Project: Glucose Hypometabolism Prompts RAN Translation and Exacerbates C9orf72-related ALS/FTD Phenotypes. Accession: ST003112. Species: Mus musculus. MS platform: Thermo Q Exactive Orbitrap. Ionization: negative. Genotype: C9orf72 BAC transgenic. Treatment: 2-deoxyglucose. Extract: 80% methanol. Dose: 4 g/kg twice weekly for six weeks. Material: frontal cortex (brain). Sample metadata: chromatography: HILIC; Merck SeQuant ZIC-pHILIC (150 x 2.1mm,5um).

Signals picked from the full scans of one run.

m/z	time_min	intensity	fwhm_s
532.101	14.06	4.6e4	20
213.008	14.06	4.5e4	20
206.031	14.06	4.4e4	18
254.991	14.06	4.2e4	13
203.056	14.06	3.5e4	27
300.950	14.08	3.4e4	12
193.997	14.08	2.6e4	15
118.999	14.11	1.6e5	12
127.004	14.11	7.0e4	11
188.020	14.11	3.1e4	18
99.006	14.13	3.1e5	95
131.083	14.13	6.0e4	18
340.924	14.13	2.9e4	55
459.066	14.15	4.2e4	12
87.045	14.15	2.7e4	103
588.075	14.17	9.1e4	16
267.029	14.17	3.7e4	14
489.076	14.19	1.5e5	15
275.089	14.19	7.6e4	13
194.906	14.21	2.0e5	98
303.069	14.21	7.7e4	17
303.222	14.21	2.9e4	5
225.008	14.23	2.5e5	14
241.980	14.23	1.7e5	13
125.900	14.23	6.1e4	31
511.105	14.23	3.6e4	14
198.954	14.23	3.3e4	112
529.098	14.23	2.8e4	9
479.038	14.23	2.7e4	14
461.027	14.26	2.2e5	17
443.017	14.26	2.2e5	17
325.065	14.26	2.2e5	13
313.004	14.26	1.0e5	30
181.014	14.26	1.0e5	30
423.043	14.26	4.7e4	13
443.098	14.26	4.6e4	15
495.110	14.26	4.3e4	14
75.773	14.26	3.9e4	14
139.051	14.26	3.9e4	77
400.066	14.26	3.6e4	10
